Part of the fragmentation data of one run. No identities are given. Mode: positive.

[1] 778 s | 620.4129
| M/Z | Abundance |
| :--- | :--- |
| 144.0792 | 35 |
| 247.9919 | 31 |
| 326.2882 | 38 |
| 354.9503 | 52 |
| 456.9900 | 33 |
| 476.0187 | 38 |
| 477.9921 | 72 |
| 540.0162 | 64 |
| 558.0204 | 49 |
| 617.4589 | 41 |
| 617.5126 | 49 |
| 617.5829 | 44 |
| 618.5236 | 53 |
| 620.4190 | 999 |

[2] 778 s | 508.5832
| M/Z | Abundance |
| :--- | :--- |
| 158.9645 | 107 |
| 184.0689 | 109 |
| 256.3127 | 137 |
| 268.2961 | 104 |
| 314.3280 | 111 |
| 437.3249 | 100 |
| 471.1074 | 109 |
| 493.3734 | 107 |
| 500.4317 | 100 |
| 505.4471 | 198 |
| 506.0913 | 102 |
| 506.4064 | 176 |
| 506.4715 | 218 |
| 508.5877 | 999 |

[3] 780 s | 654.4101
| M/Z | Abundance |
| :--- | :--- |
| 134.9990 | 147 |
| 226.9510 | 135 |
| 283.8455 | 135 |
| 320.1793 | 147 |
| 323.2277 | 138 |
| 352.8895 | 135 |
| 584.9003 | 152 |
| 619.8407 | 152 |
| 620.4064 | 999 |
| 620.9137 | 620 |
| 621.4091 | 340 |
| 621.9158 | 276 |
| 651.3123 | 135 |
| 652.5776 | 282 |

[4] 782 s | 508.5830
| M/Z | Abundance |
| :--- | :--- |
| 147.1100 | 92 |
| 172.1141 | 158 |
| 256.3007 | 178 |
| 270.3072 | 80 |
| 284.3118 | 98 |
| 311.2892 | 104 |
| 329.2379 | 113 |
| 430.3585 | 97 |
| 465.3433 | 85 |
| 499.9303 | 94 |
| 505.4449 | 145 |
| 506.3138 | 116 |
| 506.5672 | 81 |
| 508.5809 | 999 |

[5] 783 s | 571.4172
| M/Z | Abundance |
| :--- | :--- |
| 124.9962 | 138 |
| 150.1312 | 159 |
| 177.1129 | 151 |
| 219.1083 | 122 |
| 232.1317 | 138 |
| 256.2638 | 116 |
| 257.2592 | 122 |
| 313.2481 | 116 |
| 419.1897 | 122 |
| 504.2247 | 215 |
| 531.6930 | 128 |
| 568.5862 | 122 |
| 569.4632 | 175 |
| 571.4204 | 999 |

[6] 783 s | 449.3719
| M/Z | Abundance |
| :--- | :--- |
| 167.9958 | 296 |
| 169.9851 | 131 |
| 177.0519 | 125 |
| 194.0091 | 163 |
| 209.1260 | 171 |
| 309.1264 | 135 |
| 310.3049 | 190 |
| 311.3278 | 135 |
| 384.3330 | 150 |
| 407.2909 | 137 |
| 447.2167 | 160 |
| 447.2733 | 186 |
| 447.3297 | 213 |
| 449.3686 | 999 |

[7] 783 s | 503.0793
| M/Z | Abundance |
| :--- | :--- |
| 116.0532 | 147 |
| 125.0941 | 32 |
| 137.1347 | 33 |
| 172.1152 | 999 |
| 173.1181 | 100 |
| 174.1089 | 68 |
| 439.1332 | 55 |
| 441.1338 | 33 |
| 500.4134 | 50 |
| 500.5154 | 55 |
| 501.3390 | 51 |
| 501.3908 | 36 |
| 501.4309 | 51 |
| 503.0771 | 162 |

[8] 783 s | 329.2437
| M/Z | Abundance |
| :--- | :--- |
| 249.2591 | 107 |
| 250.1366 | 113 |
| 258.8738 | 113 |
| 261.1317 | 207 |
| 268.2758 | 139 |
| 286.2782 | 124 |
| 286.3085 | 87 |
| 287.3129 | 185 |
| 289.1578 | 113 |
| 309.1054 | 85 |
| 310.3138 | 126 |
| 315.1813 | 107 |
| 327.2324 | 224 |
| 329.2417 | 999 |

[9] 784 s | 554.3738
| M/Z | Abundance |
| :--- | :--- |
| 155.0969 | 27 |
| 173.0836 | 28 |
| 199.0955 | 22 |
| 210.1114 | 20 |
| 216.9155 | 21 |
| 239.9713 | 24 |
| 493.5783 | 24 |
| 549.7129 | 21 |
| 550.6652 | 21 |
| 551.6285 | 38 |
| 551.8848 | 28 |
| 552.3921 | 32 |
| 552.6383 | 30 |
| 554.3711 | 999 |

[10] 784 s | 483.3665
| M/Z | Abundance |
| :--- | :--- |
| 106.0737 | 85 |
| 167.9990 | 81 |
| 199.1573 | 90 |
| 209.1490 | 69 |
| 359.2776 | 68 |
| 404.2487 | 66 |
| 439.3575 | 152 |
| 440.1405 | 68 |
| 446.2029 | 107 |
| 480.3451 | 113 |
| 481.2364 | 84 |
| 481.3511 | 131 |
| 481.4594 | 107 |
| 483.3647 | 999 |

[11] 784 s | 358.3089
| M/Z | Abundance |
| :--- | :--- |
| 109.1041 | 97 |
| 156.1421 | 93 |
| 185.8851 | 77 |
| 267.0222 | 49 |
| 298.3089 | 80 |
| 314.9905 | 66 |
| 327.1899 | 97 |
| 329.1332 | 86 |
| 333.3239 | 124 |
| 356.2022 | 75 |
| 356.2776 | 80 |
| 358.3069 | 999 |

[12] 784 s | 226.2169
| M/Z | Abundance |
| :--- | :--- |
| 111.1173 | 122 |
| 128.1441 | 89 |
| 128.9633 | 115 |
| 137.9587 | 81 |
| 140.9954 | 107 |
| 155.9730 | 118 |
| 158.9724 | 105 |
| 163.1448 | 109 |
| 165.1618 | 92 |
| 167.1782 | 89 |
| 184.0959 | 89 |
| 221.1397 | 142 |
| 224.1986 | 102 |
| 226.2163 | 999 |

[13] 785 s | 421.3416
| M/Z | Abundance |
| :--- | :--- |
| 115.0871 | 228 |
| 116.0870 | 21 |
| 137.0685 | 75 |
| 156.9763 | 22 |
| 158.9614 | 38 |
| 167.0342 | 21 |
| 174.9819 | 21 |
| 199.1432 | 22 |
| 216.9204 | 27 |
| 226.9572 | 29 |
| 339.0126 | 23 |
| 376.3222 | 25 |
| 419.2777 | 31 |
| 421.3379 | 999 |

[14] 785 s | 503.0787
| M/Z | Abundance |
| :--- | :--- |
| 116.0536 | 272 |
| 172.1157 | 999 |
| 173.1185 | 117 |
| 174.1134 | 163 |
| 441.1414 | 94 |
| 459.3212 | 107 |
| 460.3290 | 111 |
| 461.3362 | 108 |
| 462.3339 | 92 |
| 463.3542 | 97 |
| 500.2507 | 94 |
| 500.4149 | 105 |
| 500.5216 | 111 |
| 503.0740 | 125 |

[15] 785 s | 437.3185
| M/Z | Abundance |
| :--- | :--- |
| 128.0128 | 111 |
| 132.9855 | 117 |
| 172.1110 | 113 |
| 173.0784 | 117 |
| 174.9924 | 134 |
| 199.1432 | 101 |
| 217.1184 | 117 |
| 310.3156 | 204 |
| 311.3102 | 113 |
| 369.9981 | 142 |
| 420.3365 | 107 |
| 421.3398 | 142 |
| 435.2856 | 105 |
| 437.3175 | 999 |

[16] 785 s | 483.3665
| M/Z | Abundance |
| :--- | :--- |
| 133.9765 | 175 |
| 172.1136 | 175 |
| 255.9394 | 149 |
| 308.9550 | 177 |
| 341.2038 | 218 |
| 415.2749 | 155 |
| 441.1307 | 243 |
| 441.3658 | 149 |
| 445.2660 | 195 |
| 466.5070 | 155 |
| 480.3637 | 286 |
| 481.4727 | 180 |
| 481.8260 | 212 |
| 483.3648 | 999 |

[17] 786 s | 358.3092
| M/Z | Abundance |
| :--- | :--- |
| 187.1544 | 392 |
| 242.8440 | 289 |
| 289.9638 | 407 |
| 298.3021 | 370 |
| 317.2442 | 377 |
| 338.3314 | 296 |
| 356.2135 | 229 |
| 356.3525 | 244 |
| 358.3072 | 999 |

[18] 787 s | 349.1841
| M/Z | Abundance |
| :--- | :--- |
| 124.9984 | 52 |
| 164.1453 | 46 |
| 184.0718 | 112 |
| 184.0985 | 52 |
| 199.0758 | 31 |
| 210.9025 | 42 |
| 239.2381 | 43 |
| 247.2366 | 39 |
| 264.2649 | 171 |
| 302.2749 | 41 |
| 307.1944 | 39 |
| 334.2728 | 46 |
| 337.2011 | 44 |
| 349.1818 | 999 |

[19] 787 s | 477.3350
| M/Z | Abundance |
| :--- | :--- |
| 173.0810 | 216 |
| 217.1653 | 190 |
| 234.0367 | 169 |
| 270.9756 | 190 |
| 271.9767 | 161 |
| 285.2084 | 172 |
| 341.3507 | 164 |
| 421.2171 | 190 |
| 439.1321 | 199 |
| 475.0967 | 199 |
| 475.3229 | 444 |
| 475.3813 | 175 |
| 475.4113 | 164 |
| 477.3304 | 999 |

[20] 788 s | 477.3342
| M/Z | Abundance |
| :--- | :--- |
| 135.0021 | 369 |
| 200.9617 | 136 |
| 201.1254 | 125 |
| 223.1123 | 122 |
| 270.9816 | 235 |
| 300.2819 | 138 |
| 336.9382 | 129 |
| 343.9223 | 138 |
| 405.3660 | 141 |
| 435.2857 | 141 |
| 475.1094 | 148 |
| 475.1958 | 134 |
| 475.3228 | 510 |
| 477.3312 | 999 |

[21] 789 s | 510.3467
| M/Z | Abundance |
| :--- | :--- |
| 150.1234 | 23 |
| 188.0978 | 28 |
| 312.2346 | 21 |
| 373.1786 | 23 |
| 441.3316 | 26 |
| 466.3310 | 25 |
| 472.3672 | 24 |
| 499.3522 | 23 |
| 499.8549 | 22 |
| 507.4702 | 39 |
| 508.3476 | 38 |
| 508.4802 | 28 |
| 508.5808 | 567 |
| 510.3451 | 999 |

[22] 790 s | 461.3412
| M/Z | Abundance |
| :--- | :--- |
| 132.9908 | 135 |
| 191.0682 | 97 |
| 200.9477 | 113 |
| 220.9890 | 97 |
| 302.2371 | 86 |
| 322.1947 | 106 |
| 324.2090 | 104 |
| 327.3054 | 106 |
| 420.0746 | 93 |
| 423.3427 | 100 |
| 451.8120 | 102 |
| 458.3770 | 99 |
| 459.3239 | 309 |
| 461.3432 | 999 |

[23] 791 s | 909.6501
| M/Z | Abundance |
| :--- | :--- |
| 217.1068 | 28 |
| 226.9494 | 28 |
| 296.0311 | 26 |
| 310.9173 | 27 |
| 333.1897 | 26 |
| 382.8871 | 28 |
| 447.2212 | 28 |
| 459.3392 | 25 |
| 522.5845 | 30 |
| 522.9553 | 27 |
| 560.4601 | 25 |
| 654.6132 | 30 |
| 907.7203 | 36 |
| 909.6508 | 999 |

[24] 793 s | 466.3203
| M/Z | Abundance |
| :--- | :--- |
| 156.1271 | 97 |
| 158.9648 | 169 |
| 226.9481 | 93 |
| 232.1406 | 115 |
| 242.2660 | 93 |
| 243.2907 | 107 |
| 270.9792 | 113 |
| 303.0609 | 113 |
| 359.2018 | 125 |
| 361.2048 | 161 |
| 423.3222 | 107 |
| 464.2442 | 134 |
| 464.4233 | 142 |
| 466.3203 | 999 |

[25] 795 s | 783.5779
| M/Z | Abundance |
| :--- | :--- |
| 171.0058 | 19 |
| 226.9545 | 23 |
| 281.1770 | 22 |
| 301.1401 | 54 |
| 319.9052 | 18 |
| 393.1562 | 20 |
| 393.2969 | 999 |
| 394.3002 | 235 |
| 395.3052 | 33 |
| 413.2653 | 491 |
| 414.2671 | 229 |
| 415.2709 | 26 |
| 449.3698 | 15 |
| 783.5686 | 24 |

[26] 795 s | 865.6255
| M/Z | Abundance |
| :--- | :--- |
| 150.1298 | 127 |
| 360.3173 | 122 |
| 393.2950 | 595 |
| 394.3010 | 462 |
| 413.2657 | 137 |
| 475.3143 | 106 |
| 477.3305 | 310 |
| 478.3305 | 152 |
| 479.3459 | 118 |
| 495.2967 | 648 |
| 496.3033 | 322 |
| 497.3050 | 131 |
| 725.5589 | 104 |
| 865.6219 | 999 |

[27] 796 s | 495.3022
| M/Z | Abundance |
| :--- | :--- |
| 119.0890 | 35 |
| 158.9653 | 60 |
| 217.1098 | 50 |
| 226.9530 | 88 |
| 234.0278 | 34 |
| 242.2841 | 32 |
| 256.2650 | 33 |
| 270.3250 | 37 |
| 311.2930 | 32 |
| 330.2935 | 35 |
| 360.3239 | 64 |
| 492.4570 | 152 |
| 493.3387 | 46 |
| 495.2997 | 999 |

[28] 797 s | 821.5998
| M/Z | Abundance |
| :--- | :--- |
| 164.1608 | 51 |
| 184.0720 | 73 |
| 185.0803 | 44 |
| 200.9515 | 86 |
| 318.8918 | 49 |
| 354.2220 | 47 |
| 394.2432 | 44 |
| 403.3173 | 44 |
| 433.2876 | 75 |
| 480.3597 | 43 |
| 480.5124 | 46 |
| 495.3003 | 79 |
| 817.6957 | 46 |
| 821.5991 | 999 |

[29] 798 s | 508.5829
| M/Z | Abundance |
| :--- | :--- |
| 134.9967 | 66 |
| 256.3018 | 57 |
| 258.2786 | 62 |
| 269.2971 | 58 |
| 270.3170 | 70 |
| 271.3159 | 55 |
| 284.3386 | 54 |
| 301.9948 | 54 |
| 426.3220 | 64 |
| 445.3319 | 64 |
| 462.3724 | 62 |
| 492.5584 | 77 |
| 506.4702 | 87 |
| 508.5795 | 999 |

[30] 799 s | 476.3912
| M/Z | Abundance |
| :--- | :--- |
| 135.0053 | 264 |
| 184.8880 | 176 |
| 200.9420 | 187 |
| 270.9798 | 462 |
| 271.9806 | 165 |
| 284.2816 | 168 |
| 310.3123 | 509 |
| 409.3225 | 176 |
| 434.3245 | 198 |
| 435.3159 | 184 |
| 473.2484 | 451 |
| 474.2584 | 206 |
| 474.4030 | 261 |
| 476.3906 | 999 |

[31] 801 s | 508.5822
| M/Z | Abundance |
| :--- | :--- |
| 134.9968 | 45 |
| 207.1077 | 55 |
| 262.9340 | 58 |
| 270.3171 | 70 |
| 282.8675 | 38 |
| 438.2390 | 43 |
| 440.3497 | 39 |
| 469.3228 | 41 |
| 492.4430 | 40 |
| 492.5667 | 42 |
| 506.3678 | 42 |
| 506.4715 | 58 |
| 506.5564 | 68 |
| 508.5800 | 999 |

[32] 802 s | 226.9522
| M/Z | Abundance |
| :--- | :--- |
| 90.9781 | 397 |
| 116.9680 | 375 |
| 128.9634 | 404 |
| 142.1606 | 507 |
| 158.9600 | 301 |
| 167.0703 | 404 |
| 184.2121 | 279 |
| 185.1100 | 338 |
| 185.2021 | 279 |
| 198.1140 | 375 |
| 225.1474 | 999 |

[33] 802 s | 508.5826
| M/Z | Abundance |
| :--- | :--- |
| 135.0083 | 44 |
| 200.2008 | 42 |
| 216.8958 | 38 |
| 239.9684 | 40 |
| 256.2981 | 56 |
| 425.1807 | 40 |
| 439.2353 | 40 |
| 439.2770 | 40 |
| 440.1576 | 41 |
| 505.3495 | 40 |
| 505.3876 | 46 |
| 505.4203 | 60 |
| 506.4718 | 99 |
| 508.5798 | 999 |

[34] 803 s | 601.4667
| M/Z | Abundance |
| :--- | :--- |
| 150.1284 | 33 |
| 151.1348 | 11 |
| 284.8930 | 13 |
| 336.9228 | 18 |
| 403.2975 | 12 |
| 408.0717 | 11 |
| 416.8627 | 12 |
| 466.3528 | 11 |
| 492.9734 | 14 |
| 597.4240 | 11 |
| 597.8765 | 11 |
| 598.3942 | 14 |
| 599.5087 | 16 |
| 601.4660 | 999 |

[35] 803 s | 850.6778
| M/Z | Abundance |
| :--- | :--- |
| 150.1249 | 229 |
| 200.9469 | 188 |
| 217.1001 | 162 |
| 226.9498 | 224 |
| 270.9951 | 162 |
| 321.3239 | 145 |
| 335.1946 | 138 |
| 495.5884 | 145 |
| 498.9068 | 138 |
| 722.5200 | 138 |
| 824.5215 | 155 |
| 838.6934 | 143 |
| 848.5472 | 145 |
| 850.6779 | 999 |

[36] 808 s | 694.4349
| M/Z | Abundance |
| :--- | :--- |
| 216.9189 | 136 |
| 226.9500 | 219 |
| 352.8855 | 134 |
| 354.9121 | 138 |
| 396.1401 | 211 |
| 396.1940 | 134 |
| 424.1408 | 999 |
| 425.1385 | 178 |
| 426.1416 | 213 |
| 560.5032 | 163 |
| 691.5327 | 140 |
| 691.7806 | 157 |
| 692.4730 | 161 |
| 694.4317 | 564 |

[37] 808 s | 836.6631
| M/Z | Abundance |
| :--- | :--- |
| 150.1297 | 266 |
| 184.0714 | 188 |
| 226.9480 | 422 |
| 270.9696 | 183 |
| 538.5060 | 218 |
| 564.8497 | 163 |
| 566.8782 | 228 |
| 588.5008 | 173 |
| 654.6107 | 188 |
| 655.6150 | 173 |
| 833.6505 | 374 |
| 834.5910 | 191 |
| 834.6472 | 394 |
| 836.6589 | 999 |

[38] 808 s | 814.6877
| M/Z | Abundance |
| :--- | :--- |
| 124.9983 | 166 |
| 150.1256 | 999 |
| 151.1279 | 230 |
| 184.0724 | 738 |
| 185.0760 | 145 |
| 186.0750 | 137 |
| 226.9519 | 224 |
| 250.2497 | 104 |
| 264.2674 | 218 |
| 270.9756 | 156 |
| 336.9216 | 102 |
| 394.3739 | 107 |
| 616.6099 | 110 |
| 814.6937 | 334 |

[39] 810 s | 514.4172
| M/Z | Abundance |
| :--- | :--- |
| 119.0911 | 162 |
| 184.8934 | 170 |
| 200.9550 | 165 |
| 243.9365 | 261 |
| 257.2698 | 179 |
| 283.2679 | 294 |
| 311.9252 | 173 |
| 413.7920 | 156 |
| 439.3645 | 165 |
| 477.3442 | 232 |
| 511.3891 | 400 |
| 512.4168 | 596 |
| 512.5142 | 999 |
| 514.4142 | 538 |

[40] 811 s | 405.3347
| M/Z | Abundance |
| :--- | :--- |
| 135.0052 | 399 |
| 168.0002 | 137 |
| 175.1320 | 144 |
| 184.0716 | 224 |
| 200.9485 | 154 |
| 202.9642 | 137 |
| 240.9127 | 151 |
| 264.2673 | 139 |
| 269.0425 | 139 |
| 270.9744 | 135 |
| 362.3358 | 345 |
| 363.2648 | 144 |
| 403.2971 | 132 |
| 405.3313 | 999 |

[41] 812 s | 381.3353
| M/Z | Abundance |
| :--- | :--- |
| 110.1063 | 15 |
| 135.0082 | 15 |
| 205.1047 | 18 |
| 265.9403 | 18 |
| 339.1921 | 16 |
| 340.3477 | 12 |
| 347.1814 | 19 |
| 363.1242 | 13 |
| 363.3442 | 15 |
| 366.3790 | 18 |
| 379.1302 | 13 |
| 379.1806 | 33 |
| 379.3177 | 28 |
| 381.3341 | 999 |

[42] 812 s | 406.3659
| M/Z | Abundance |
| :--- | :--- |
| 140.9765 | 61 |
| 141.0592 | 58 |
| 200.9447 | 54 |
| 209.0655 | 56 |
| 216.9395 | 58 |
| 228.9064 | 65 |
| 243.9524 | 64 |
| 262.2437 | 52 |
| 270.9800 | 66 |
| 348.3282 | 57 |
| 389.3197 | 48 |
| 390.1683 | 57 |
| 403.3448 | 55 |
| 406.3655 | 999 |

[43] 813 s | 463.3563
| M/Z | Abundance |
| :--- | :--- |
| 155.1117 | 60 |
| 158.9609 | 50 |
| 200.9503 | 41 |
| 214.2546 | 62 |
| 217.1975 | 38 |
| 226.9501 | 56 |
| 242.2832 | 111 |
| 270.3068 | 39 |
| 403.3048 | 44 |
| 406.3642 | 38 |
| 445.2449 | 39 |
| 461.3425 | 161 |
| 461.4654 | 49 |
| 463.3534 | 999 |

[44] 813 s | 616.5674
| M/Z | Abundance |
| :--- | :--- |
| 136.1104 | 160 |
| 150.1248 | 177 |
| 174.0800 | 197 |
| 197.0396 | 97 |
| 200.9515 | 100 |
| 216.1371 | 99 |
| 226.9530 | 105 |
| 289.2085 | 97 |
| 327.1575 | 105 |
| 396.9076 | 109 |
| 515.8474 | 109 |
| 613.4615 | 174 |
| 614.5555 | 115 |
| 616.5666 | 999 |

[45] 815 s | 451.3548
| M/Z | Abundance |
| :--- | :--- |
| 90.9748 | 153 |
| 119.0869 | 137 |
| 143.0852 | 151 |
| 158.9601 | 134 |
| 225.2551 | 137 |
| 226.9548 | 163 |
| 282.2856 | 130 |
| 337.1651 | 125 |
| 381.3002 | 198 |
| 391.1524 | 151 |
| 391.3374 | 134 |
| 424.1967 | 141 |
| 449.3388 | 396 |
| 451.3547 | 999 |

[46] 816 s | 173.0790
| M/Z | Abundance |
| :--- | :--- |
| 117.0563 | 83 |
| 119.0522 | 68 |
| 132.0670 | 88 |
| 135.1056 | 81 |
| 159.0981 | 65 |
| 160.0981 | 101 |
| 173.0780 | 999 |

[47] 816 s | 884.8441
| M/Z | Abundance |
| :--- | :--- |
| 150.1251 | 195 |
| 158.9615 | 181 |
| 192.9961 | 101 |
| 226.9521 | 272 |
| 442.2944 | 169 |
| 448.3839 | 114 |
| 463.3514 | 323 |
| 463.3921 | 107 |
| 464.3545 | 126 |
| 466.5340 | 999 |
| 467.5365 | 377 |
| 521.1505 | 123 |
| 608.8788 | 123 |
| 881.6627 | 151 |

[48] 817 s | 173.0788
| M/Z | Abundance |
| :--- | :--- |
| 128.0699 | 66 |
| 134.0918 | 119 |
| 144.0843 | 91 |
| 159.1055 | 33 |
| 160.0961 | 40 |
| 171.0891 | 57 |
| 173.0778 | 999 |

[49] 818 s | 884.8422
| M/Z | Abundance |
| :--- | :--- |
| 150.1300 | 55 |
| 165.1746 | 60 |
| 441.2956 | 192 |
| 461.3384 | 63 |
| 463.3515 | 166 |
| 464.3513 | 70 |
| 465.3640 | 52 |
| 466.5352 | 999 |
| 466.8425 | 53 |
| 467.5355 | 165 |
| 468.5359 | 91 |
| 469.3501 | 59 |
| 563.1536 | 58 |
| 882.7112 | 56 |

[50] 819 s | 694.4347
| M/Z | Abundance |
| :--- | :--- |
| 150.1289 | 111 |
| 158.9802 | 57 |
| 216.9235 | 88 |
| 352.9061 | 69 |
| 361.2272 | 82 |
| 391.9045 | 66 |
| 396.1415 | 75 |
| 424.1399 | 999 |
| 425.1405 | 275 |
| 426.1409 | 116 |
| 690.6975 | 74 |
| 692.4763 | 70 |
| 692.7018 | 99 |
| 694.4337 | 492 |

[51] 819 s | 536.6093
| M/Z | Abundance |
| :--- | :--- |
| 150.1336 | 113 |
| 195.1087 | 139 |
| 239.2292 | 133 |
| 268.3087 | 113 |
| 270.9787 | 119 |
| 282.2765 | 135 |
| 285.2256 | 115 |
| 300.2864 | 131 |
| 310.3107 | 166 |
| 446.3465 | 131 |
| 533.4854 | 166 |
| 534.4990 | 350 |
| 534.5599 | 249 |
| 536.6115 | 999 |

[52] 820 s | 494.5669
| M/Z | Abundance |
| :--- | :--- |
| 107.9639 | 26 |
| 188.1416 | 29 |
| 242.2835 | 44 |
| 261.0400 | 26 |
| 270.3106 | 48 |
| 298.2337 | 28 |
| 316.1081 | 28 |
| 453.2941 | 35 |
| 455.3318 | 43 |
| 474.8449 | 36 |
| 492.3820 | 31 |
| 492.4557 | 49 |
| 492.5074 | 27 |
| 494.5647 | 999 |

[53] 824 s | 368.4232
| M/Z | Abundance |
| :--- | :--- |
| 170.0078 | 118 |
| 214.9566 | 150 |
| 252.8824 | 124 |
| 253.8803 | 105 |
| 256.2706 | 111 |
| 284.2930 | 278 |
| 285.1311 | 116 |
| 294.3178 | 105 |
| 325.1663 | 94 |
| 327.2222 | 113 |
| 338.1007 | 124 |
| 366.1454 | 124 |
| 366.3723 | 578 |
| 368.4217 | 999 |

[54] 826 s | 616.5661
| M/Z | Abundance |
| :--- | :--- |
| 116.0483 | 46 |
| 133.1117 | 39 |
| 150.1250 | 76 |
| 200.9587 | 42 |
| 218.9225 | 39 |
| 310.3127 | 57 |
| 342.2041 | 42 |
| 450.3108 | 39 |
| 512.3904 | 42 |
| 560.4781 | 39 |
| 613.4573 | 71 |
| 613.5496 | 54 |
| 614.4685 | 74 |
| 616.5610 | 999 |

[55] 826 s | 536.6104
| M/Z | Abundance |
| :--- | :--- |
| 129.9868 | 131 |
| 264.2673 | 999 |
| 265.2713 | 200 |
| 270.9716 | 140 |
| 282.2779 | 288 |
| 499.2744 | 114 |
| 502.5020 | 188 |
| 520.5073 | 839 |
| 521.5086 | 278 |
| 533.3708 | 124 |
| 534.3614 | 111 |
| 534.5090 | 249 |
| 534.5661 | 173 |
| 536.6125 | 756 |

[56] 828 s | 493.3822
| M/Z | Abundance |
| :--- | :--- |
| 197.0340 | 35 |
| 226.9484 | 53 |
| 270.3149 | 55 |
| 282.2758 | 206 |
| 283.2833 | 103 |
| 326.1754 | 36 |
| 326.2078 | 41 |
| 382.8166 | 45 |
| 434.3351 | 37 |
| 451.3551 | 56 |
| 455.3180 | 53 |
| 490.4417 | 67 |
| 491.4204 | 67 |
| 493.3786 | 999 |

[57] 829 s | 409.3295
| M/Z | Abundance |
| :--- | :--- |
| 135.0012 | 96 |
| 149.1300 | 73 |
| 158.9623 | 98 |
| 166.0607 | 88 |
| 175.1503 | 91 |
| 223.0913 | 101 |
| 233.1606 | 75 |
| 259.2546 | 96 |
| 304.0179 | 80 |
| 343.2248 | 91 |
| 347.0553 | 96 |
| 389.7752 | 81 |
| 393.3353 | 86 |
| 409.3288 | 999 |

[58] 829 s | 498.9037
| M/Z | Abundance |
| :--- | :--- |
| 135.1146 | 214 |
| 158.9609 | 245 |
| 226.9505 | 999 |
| 362.9287 | 369 |
| 455.3329 | 563 |
| 456.3276 | 293 |
| 459.3284 | 754 |
| 460.3302 | 250 |
| 461.3321 | 360 |
| 495.5667 | 698 |
| 496.3867 | 321 |
| 496.4871 | 397 |
| 496.5698 | 889 |
| 497.3941 | 256 |

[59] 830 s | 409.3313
| M/Z | Abundance |
| :--- | :--- |
| 124.1231 | 969 |
| 136.0089 | 820 |
| 175.1422 | 790 |
| 184.0740 | 969 |
| 216.9158 | 835 |
| 226.9502 | 999 |
| 238.1585 | 999 |
| 250.1802 | 716 |
| 264.2711 | 790 |
| 272.2374 | 969 |
| 383.9228 | 925 |
| 393.3309 | 790 |
| 395.7502 | 880 |
| 407.3311 | 850 |

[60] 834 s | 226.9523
| M/Z | Abundance |
| :--- | :--- |
| 97.0975 | 637 |
| 114.9640 | 825 |
| 115.9649 | 724 |
| 128.1468 | 840 |
| 129.1442 | 738 |
| 156.0078 | 767 |
| 158.9626 | 767 |
| 170.0753 | 695 |
| 171.0891 | 695 |
| 183.0927 | 637 |
| 184.1094 | 811 |
| 184.2174 | 666 |
| 186.2109 | 840 |
| 225.1323 | 999 |

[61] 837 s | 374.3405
| M/Z | Abundance |
| :--- | :--- |
| 132.9857 | 46 |
| 133.0844 | 52 |
| 167.9978 | 75 |
| 197.9993 | 61 |
| 240.9624 | 62 |
| 305.1560 | 97 |
| 315.1076 | 54 |
| 316.1223 | 47 |
| 371.0636 | 49 |
| 372.1686 | 42 |
| 372.2223 | 42 |
| 372.2646 | 87 |
| 372.3606 | 52 |
| 374.3400 | 999 |

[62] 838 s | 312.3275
| M/Z | Abundance |
| :--- | :--- |
| 107.9696 | 98 |
| 158.9623 | 78 |
| 172.1137 | 72 |
| 176.1396 | 76 |
| 202.0862 | 91 |
| 226.9516 | 59 |
| 254.9948 | 49 |
| 266.2879 | 40 |
| 270.0587 | 42 |
| 270.0848 | 42 |
| 294.3180 | 66 |
| 310.2953 | 95 |
| 312.3268 | 999 |

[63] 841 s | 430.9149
| M/Z | Abundance |
| :--- | :--- |
| 150.1355 | 96 |
| 158.9651 | 88 |
| 163.0533 | 88 |
| 172.1136 | 101 |
| 177.0414 | 80 |
| 184.9854 | 73 |
| 226.9507 | 999 |
| 227.9523 | 83 |
| 262.9500 | 102 |
| 364.9964 | 107 |
| 427.3458 | 83 |
| 428.3042 | 91 |
| 429.3156 | 140 |
| 429.3546 | 89 |

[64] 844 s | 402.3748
| M/Z | Abundance |
| :--- | :--- |
| 105.0738 | 102 |
| 130.0595 | 77 |
| 132.0805 | 124 |
| 133.0934 | 96 |
| 150.0904 | 372 |
| 150.1258 | 80 |
| 151.0948 | 88 |
| 219.0317 | 83 |
| 221.9781 | 87 |
| 236.1790 | 91 |
| 359.2814 | 114 |
| 363.8946 | 88 |
| 400.2318 | 113 |
| 402.3727 | 999 |

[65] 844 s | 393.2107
| M/Z | Abundance |
| :--- | :--- |
| 129.9914 | 71 |
| 150.1258 | 100 |
| 158.9649 | 77 |
| 226.9506 | 161 |
| 255.9299 | 92 |
| 265.9622 | 83 |
| 280.0393 | 79 |
| 305.1121 | 100 |
| 349.1794 | 90 |
| 354.9676 | 81 |
| 378.2009 | 77 |
| 391.2003 | 85 |
| 391.3062 | 75 |
| 393.2073 | 999 |

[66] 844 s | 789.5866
| M/Z | Abundance |
| :--- | :--- |
| 136.0880 | 195 |
| 150.1261 | 392 |
| 151.1297 | 160 |
| 175.0556 | 139 |
| 184.0721 | 146 |
| 209.0799 | 160 |
| 226.9528 | 148 |
| 461.2818 | 153 |
| 513.0038 | 146 |
| 582.5298 | 139 |
| 717.6273 | 144 |
| 749.5615 | 172 |
| 787.5836 | 232 |
| 789.5839 | 999 |

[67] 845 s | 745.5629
| M/Z | Abundance |
| :--- | :--- |
| 150.1280 | 263 |
| 217.1054 | 191 |
| 226.9480 | 128 |
| 338.9579 | 116 |
| 474.9359 | 406 |
| 537.1085 | 126 |
| 619.5229 | 166 |
| 636.4006 | 118 |
| 641.4563 | 132 |
| 674.6026 | 143 |
| 709.3827 | 498 |
| 743.6216 | 294 |
| 743.7231 | 114 |
| 745.5583 | 999 |

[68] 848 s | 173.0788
| M/Z | Abundance |
| :--- | :--- |
| 116.9786 | 52 |
| 121.0910 | 32 |
| 135.1007 | 39 |
| 145.0797 | 39 |
| 158.1004 | 39 |
| 159.0878 | 73 |
| 160.1011 | 58 |
| 171.1150 | 54 |
| 173.0780 | 999 |

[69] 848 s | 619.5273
| M/Z | Abundance |
| :--- | :--- |
| 123.0921 | 315 |
| 173.0777 | 844 |
| 269.9310 | 445 |
| 284.9093 | 306 |
| 290.9425 | 403 |
| 352.9343 | 344 |
| 373.9571 | 416 |
| 415.9848 | 348 |
| 455.9799 | 374 |
| 477.9855 | 479 |
| 558.0132 | 378 |
| 616.5588 | 999 |
| 617.5638 | 651 |
| 619.5221 | 802 |

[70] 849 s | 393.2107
| M/Z | Abundance |
| :--- | :--- |
| 107.0846 | 113 |
| 135.0082 | 110 |
| 154.1218 | 89 |
| 158.9622 | 95 |
| 197.9738 | 112 |
| 200.9137 | 70 |
| 226.9486 | 220 |
| 265.9655 | 93 |
| 281.1694 | 89 |
| 355.1212 | 76 |
| 391.1821 | 105 |
| 391.1985 | 74 |
| 391.2777 | 74 |
| 393.2092 | 999 |

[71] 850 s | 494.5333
| M/Z | Abundance |
| :--- | :--- |
| 135.0059 | 29 |
| 242.2481 | 48 |
| 242.2839 | 44 |
| 256.2624 | 32 |
| 270.2777 | 70 |
| 270.3093 | 46 |
| 312.3237 | 45 |
| 451.3528 | 32 |
| 456.3489 | 29 |
| 456.9873 | 30 |
| 491.3632 | 39 |
| 492.3740 | 40 |
| 492.4574 | 58 |
| 494.5309 | 999 |

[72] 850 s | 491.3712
| M/Z | Abundance |
| :--- | :--- |
| 135.0025 | 328 |
| 226.9545 | 546 |
| 242.2472 | 776 |
| 256.2636 | 999 |
| 265.1847 | 318 |
| 268.9574 | 318 |
| 270.2780 | 479 |
| 270.3169 | 531 |
| 284.2982 | 854 |
| 310.3119 | 432 |
| 321.2235 | 380 |
| 324.3359 | 318 |
| 489.4259 | 734 |
| 491.3698 | 703 |

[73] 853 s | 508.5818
| M/Z | Abundance |
| :--- | :--- |
| 129.9862 | 63 |
| 150.1281 | 59 |
| 181.9607 | 33 |
| 256.2603 | 43 |
| 284.3254 | 32 |
| 285.2991 | 41 |
| 361.9910 | 39 |
| 467.3315 | 49 |
| 469.3420 | 63 |
| 470.3443 | 30 |
| 505.4449 | 41 |
| 506.4709 | 67 |
| 506.5312 | 38 |
| 508.5807 | 999 |

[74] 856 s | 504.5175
| M/Z | Abundance |
| :--- | :--- |
| 151.1517 | 231 |
| 175.0320 | 191 |
| 184.8907 | 198 |
| 191.0682 | 211 |
| 240.2654 | 204 |
| 357.1533 | 214 |
| 438.9516 | 198 |
| 458.2904 | 211 |
| 463.3509 | 201 |
| 463.3907 | 280 |
| 487.7682 | 218 |
| 501.5357 | 198 |
| 502.4393 | 343 |
| 504.5164 | 999 |

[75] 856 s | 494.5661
| M/Z | Abundance |
| :--- | :--- |
| 172.1113 | 37 |
| 182.0953 | 40 |
| 242.2440 | 42 |
| 242.2854 | 40 |
| 254.2787 | 47 |
| 269.2616 | 38 |
| 270.3109 | 40 |
| 450.9542 | 39 |
| 491.3004 | 49 |
| 491.5477 | 80 |
| 492.2659 | 37 |
| 492.4041 | 290 |
| 492.4554 | 76 |
| 494.5642 | 999 |

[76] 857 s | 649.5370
| M/Z | Abundance |
| :--- | :--- |
| 150.1269 | 383 |
| 151.1282 | 128 |
| 151.1544 | 126 |
| 323.2502 | 182 |
| 339.9740 | 137 |
| 498.9109 | 130 |
| 616.5956 | 128 |
| 646.5231 | 203 |
| 646.6266 | 290 |
| 647.4405 | 143 |
| 647.4523 | 203 |
| 647.5242 | 263 |
| 647.7587 | 130 |
| 649.5394 | 999 |

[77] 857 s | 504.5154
| M/Z | Abundance |
| :--- | :--- |
| 105.0719 | 278 |
| 189.0710 | 207 |
| 243.9498 | 211 |
| 317.1813 | 244 |
| 437.8687 | 252 |
| 457.2750 | 252 |
| 461.3334 | 459 |
| 463.3424 | 218 |
| 464.3709 | 211 |
| 501.3425 | 311 |
| 501.4179 | 215 |
| 501.7751 | 244 |
| 502.4399 | 278 |
| 504.5127 | 999 |

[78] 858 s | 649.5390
| M/Z | Abundance |
| :--- | :--- |
| 150.1277 | 819 |
| 200.9604 | 154 |
| 226.9512 | 215 |
| 323.2556 | 178 |
| 394.4187 | 154 |
| 535.3259 | 182 |
| 607.4237 | 173 |
| 615.5686 | 190 |
| 646.6266 | 494 |
| 647.4124 | 171 |
| 647.4594 | 267 |
| 647.5175 | 246 |
| 647.6196 | 199 |
| 649.5369 | 999 |

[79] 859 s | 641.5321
| M/Z | Abundance |
| :--- | :--- |
| 136.1139 | 294 |
| 150.1272 | 755 |
| 226.9529 | 252 |
| 267.2051 | 173 |
| 283.2619 | 273 |
| 469.9317 | 191 |
| 537.3770 | 168 |
| 599.5027 | 207 |
| 600.5030 | 252 |
| 639.3926 | 189 |
| 639.5076 | 189 |
| 639.5167 | 231 |
| 639.5706 | 291 |
| 641.5259 | 999 |

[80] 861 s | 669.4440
| M/Z | Abundance |
| :--- | :--- |
| 136.1113 | 149 |
| 150.1267 | 999 |
| 158.9631 | 235 |
| 226.9532 | 448 |
| 227.9549 | 167 |
| 311.3054 | 267 |
| 328.9359 | 149 |
| 430.9325 | 253 |
| 565.3917 | 153 |
| 597.4742 | 158 |
| 666.6054 | 146 |
| 667.0936 | 179 |
| 667.5767 | 251 |
| 669.4360 | 184 |

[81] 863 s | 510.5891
| M/Z | Abundance |
| :--- | :--- |
| 135.0038 | 105 |
| 159.1157 | 54 |
| 240.2368 | 56 |
| 268.2598 | 64 |
| 467.3354 | 78 |
| 471.1843 | 53 |
| 471.3666 | 123 |
| 507.3763 | 53 |
| 507.4367 | 55 |
| 508.3925 | 56 |
| 508.4370 | 61 |
| 508.4860 | 161 |
| 508.5810 | 999 |
| 510.5881 | 133 |

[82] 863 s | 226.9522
| M/Z | Abundance |
| :--- | :--- |
| 90.9746 | 248 |
| 158.9632 | 999 |
| 167.1807 | 416 |
| 184.2047 | 496 |
| 185.1017 | 316 |
| 187.1217 | 335 |
| 195.0888 | 248 |
| 199.1263 | 260 |
| 202.0266 | 322 |
| 210.1142 | 285 |
| 225.1379 | 229 |

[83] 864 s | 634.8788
| M/Z | Abundance |
| :--- | :--- |
| 136.1088 | 198 |
| 150.1271 | 999 |
| 158.9626 | 272 |
| 226.9505 | 274 |
| 235.2225 | 126 |
| 362.9230 | 371 |
| 391.3996 | 122 |
| 429.9703 | 155 |
| 565.4507 | 122 |
| 593.4649 | 176 |
| 606.3972 | 124 |
| 632.5633 | 261 |
| 632.6124 | 162 |
| 633.1288 | 122 |

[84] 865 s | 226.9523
| M/Z | Abundance |
| :--- | :--- |
| 90.9726 | 985 |
| 114.1268 | 739 |
| 128.1103 | 739 |
| 144.0913 | 825 |
| 153.0463 | 840 |
| 158.0927 | 999 |
| 170.0933 | 855 |
| 182.0787 | 898 |
| 184.1065 | 825 |
| 184.1975 | 970 |
| 185.0962 | 797 |
| 196.0963 | 840 |
| 198.1137 | 767 |
| 209.1114 | 869 |

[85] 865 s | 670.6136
| M/Z | Abundance |
| :--- | :--- |
| 129.9891 | 151 |
| 132.9946 | 174 |
| 135.0039 | 165 |
| 136.1112 | 473 |
| 137.1116 | 176 |
| 150.1270 | 999 |
| 158.9623 | 193 |
| 217.1036 | 154 |
| 226.9519 | 397 |
| 385.9106 | 168 |
| 438.1842 | 162 |
| 469.9279 | 168 |
| 532.4592 | 154 |
| 579.4544 | 168 |

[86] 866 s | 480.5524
| M/Z | Abundance |
| :--- | :--- |
| 217.1887 | 82 |
| 240.2673 | 84 |
| 282.2181 | 90 |
| 313.3535 | 108 |
| 327.2222 | 79 |
| 345.8772 | 92 |
| 402.9771 | 92 |
| 407.1909 | 79 |
| 460.4014 | 80 |
| 477.4795 | 156 |
| 478.3465 | 80 |
| 478.4319 | 120 |
| 478.4789 | 93 |
| 480.5473 | 999 |

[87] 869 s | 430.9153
| M/Z | Abundance |
| :--- | :--- |
| 90.9766 | 53 |
| 135.0014 | 64 |
| 136.1067 | 78 |
| 150.1259 | 81 |
| 158.9630 | 165 |
| 167.9925 | 49 |
| 218.1050 | 49 |
| 226.9504 | 999 |
| 227.9578 | 65 |
| 228.9554 | 80 |
| 311.3000 | 55 |
| 321.1454 | 68 |
| 363.9176 | 74 |
| 429.2655 | 53 |

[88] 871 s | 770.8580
| M/Z | Abundance |
| :--- | :--- |
| 150.1272 | 999 |
| 151.1332 | 130 |
| 158.9643 | 234 |
| 164.1445 | 162 |
| 226.9505 | 512 |
| 362.9229 | 140 |
| 430.9154 | 195 |
| 498.9010 | 152 |
| 566.8911 | 115 |
| 702.8572 | 135 |
| 730.5693 | 126 |
| 767.6027 | 177 |
| 768.5764 | 113 |
| 768.6524 | 155 |

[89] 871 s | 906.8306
| M/Z | Abundance |
| :--- | :--- |
| 146.9853 | 161 |
| 150.1286 | 369 |
| 226.9528 | 999 |
| 227.9612 | 170 |
| 352.9062 | 220 |
| 362.9284 | 312 |
| 430.9139 | 177 |
| 472.3131 | 168 |
| 605.4648 | 154 |
| 634.8781 | 401 |
| 702.8627 | 180 |
| 770.8535 | 191 |
| 838.8420 | 194 |
| 902.7125 | 151 |

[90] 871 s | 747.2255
| M/Z | Abundance |
| :--- | :--- |
| 116.0535 | 237 |
| 150.1299 | 999 |
| 151.1335 | 165 |
| 172.1158 | 187 |
| 189.1728 | 136 |
| 200.9525 | 289 |
| 226.9520 | 142 |
| 375.1398 | 126 |
| 411.8610 | 128 |
| 434.9972 | 134 |
| 474.9222 | 136 |
| 744.8247 | 171 |
| 745.5704 | 170 |
| 747.2302 | 341 |

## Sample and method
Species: Lactobacillus fermentum
Acquired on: maXis
Sample: material: biofilm extract
Dataset: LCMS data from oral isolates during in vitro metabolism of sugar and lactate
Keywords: oral bacteria
Repository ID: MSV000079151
